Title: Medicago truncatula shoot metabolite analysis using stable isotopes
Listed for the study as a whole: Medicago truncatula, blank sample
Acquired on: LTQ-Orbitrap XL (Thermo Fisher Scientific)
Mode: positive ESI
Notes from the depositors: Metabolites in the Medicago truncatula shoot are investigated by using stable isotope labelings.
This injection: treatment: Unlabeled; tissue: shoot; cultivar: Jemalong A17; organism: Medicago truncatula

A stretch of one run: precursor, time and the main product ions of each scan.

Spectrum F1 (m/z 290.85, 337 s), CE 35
Ion m/z, relative abundance
206.89, 100

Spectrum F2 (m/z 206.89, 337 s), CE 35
Ion m/z, relative abundance
122.94, 100

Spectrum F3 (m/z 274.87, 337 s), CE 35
Ion m/z, relative abundance
122.92, 34
190.92, 100
206.85, 55

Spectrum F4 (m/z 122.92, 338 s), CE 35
Ion m/z, relative abundance
95.11, 100

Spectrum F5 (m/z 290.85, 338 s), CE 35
Ion m/z, relative abundance
206.88, 100

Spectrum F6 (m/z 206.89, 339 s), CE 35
Ion m/z, relative abundance
122.98, 100

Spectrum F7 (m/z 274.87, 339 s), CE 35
Ion m/z, relative abundance
122.90, 37
190.89, 100
206.88, 59

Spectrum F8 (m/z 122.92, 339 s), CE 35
Ion m/z, relative abundance
81.06, 100
82.21, 19
102.17, 75

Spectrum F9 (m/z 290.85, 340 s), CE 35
Ion m/z, relative abundance
206.86, 100

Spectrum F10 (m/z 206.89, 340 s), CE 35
Ion m/z, relative abundance
122.89, 100

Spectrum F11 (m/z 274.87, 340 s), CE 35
Ion m/z, relative abundance
122.89, 34
190.93, 100
206.88, 55

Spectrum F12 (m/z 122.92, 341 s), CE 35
Ion m/z, relative abundance
105.18, 100
122.92, 48

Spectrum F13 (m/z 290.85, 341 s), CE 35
Ion m/z, relative abundance
206.83, 100

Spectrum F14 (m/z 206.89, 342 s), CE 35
Ion m/z, relative abundance
122.97, 100

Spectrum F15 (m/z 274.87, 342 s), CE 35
Ion m/z, relative abundance
122.85, 33
190.93, 100
206.90, 53

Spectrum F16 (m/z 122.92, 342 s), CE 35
Ion m/z, relative abundance
95.04, 100

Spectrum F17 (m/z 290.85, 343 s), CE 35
Ion m/z, relative abundance
206.80, 100

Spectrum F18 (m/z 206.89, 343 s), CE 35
Ion m/z, relative abundance
122.86, 100

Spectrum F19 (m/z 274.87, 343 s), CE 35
Ion m/z, relative abundance
122.86, 34
190.86, 100
206.83, 58

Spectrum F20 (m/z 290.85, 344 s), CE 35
Ion m/z, relative abundance
206.90, 100

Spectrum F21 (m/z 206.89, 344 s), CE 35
Ion m/z, relative abundance
122.89, 100

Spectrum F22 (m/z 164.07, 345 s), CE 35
Ion m/z, relative abundance
101.98, 100

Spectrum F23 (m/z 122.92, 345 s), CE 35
Ion m/z, relative abundance
92.96, 100
94.96, 53
113.99, 38

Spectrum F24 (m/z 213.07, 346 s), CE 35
Ion m/z, relative abundance
195.23, 23
196.09, 100

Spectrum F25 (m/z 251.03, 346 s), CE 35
Ion m/z, relative abundance
118.94, 23
191.05, 100
209.16, 58
232.85, 4
234.12, 7

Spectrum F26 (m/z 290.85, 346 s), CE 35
Ion m/z, relative abundance
206.84, 100
253.03, 4

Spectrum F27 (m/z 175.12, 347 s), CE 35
Ion m/z, relative abundance
59.97, 52
69.92, 11
111.96, 7
116.05, 61
130.05, 40
157.10, 70
158.05, 100
159.11, 8

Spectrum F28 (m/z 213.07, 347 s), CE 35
Ion m/z, relative abundance
195.10, 17
196.07, 100

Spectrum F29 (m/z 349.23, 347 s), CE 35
Ion m/z, relative abundance
175.19, 100

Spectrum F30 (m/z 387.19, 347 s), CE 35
Ion m/z, relative abundance
196.20, 9
213.10, 100

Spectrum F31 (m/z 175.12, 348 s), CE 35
Ion m/z, relative abundance
59.93, 53
70.03, 10
111.95, 7
114.04, 4
116.06, 61
130.04, 39
157.08, 67
158.09, 100
159.09, 8

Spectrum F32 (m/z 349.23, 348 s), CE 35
Ion m/z, relative abundance
175.18, 100

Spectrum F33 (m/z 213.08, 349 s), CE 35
Ion m/z, relative abundance
195.25, 22
196.08, 100

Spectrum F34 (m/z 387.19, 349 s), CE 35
Ion m/z, relative abundance
196.12, 10
213.16, 100

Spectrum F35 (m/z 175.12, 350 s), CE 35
Ion m/z, relative abundance
59.93, 49
69.98, 10
112.01, 8
114.16, 4
116.03, 55
130.07, 41
157.11, 61
158.14, 100
159.11, 8

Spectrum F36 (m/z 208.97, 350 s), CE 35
Ion m/z, relative abundance
191.01, 55
192.07, 100

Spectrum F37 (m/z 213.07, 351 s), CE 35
Ion m/z, relative abundance
195.08, 17
196.06, 100

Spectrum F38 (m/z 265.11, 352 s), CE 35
Ion m/z, relative abundance
133.17, 100

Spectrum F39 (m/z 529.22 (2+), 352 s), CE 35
Ion m/z, relative abundance
430.79, 100
511.05, 41

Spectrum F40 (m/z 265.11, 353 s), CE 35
Ion m/z, relative abundance
133.18, 100

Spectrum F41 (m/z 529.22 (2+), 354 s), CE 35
Ion m/z, relative abundance
381.21, 27
430.82, 100

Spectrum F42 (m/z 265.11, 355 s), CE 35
Ion m/z, relative abundance
133.15, 100

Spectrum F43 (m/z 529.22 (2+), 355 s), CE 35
Ion m/z, relative abundance
341.21, 43
361.29, 14
400.34, 100
430.96, 38
463.87, 71

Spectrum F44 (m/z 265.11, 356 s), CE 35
Ion m/z, relative abundance
133.10, 100

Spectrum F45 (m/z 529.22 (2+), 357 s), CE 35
Ion m/z, relative abundance
359.07, 17
395.46, 5
397.12, 58
430.91, 100
445.64, 16
492.17, 6
512.24, 11
691.13, 11

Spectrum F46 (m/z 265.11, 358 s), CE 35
Ion m/z, relative abundance
133.19, 100

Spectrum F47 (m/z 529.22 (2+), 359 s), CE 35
Ion m/z, relative abundance
159.10, 19
353.21, 42
365.49, 22
379.18, 10
395.11, 20
397.06, 98
430.61, 100
431.27, 84
451.69, 20
468.31, 32
485.48, 6
494.44, 17
512.10, 10

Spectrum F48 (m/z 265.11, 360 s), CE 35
Ion m/z, relative abundance
133.07, 100

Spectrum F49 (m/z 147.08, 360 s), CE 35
Ion m/z, relative abundance
130.02, 100

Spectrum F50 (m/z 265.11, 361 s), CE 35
Ion m/z, relative abundance
133.06, 100

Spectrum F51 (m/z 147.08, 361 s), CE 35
Ion m/z, relative abundance
130.01, 100
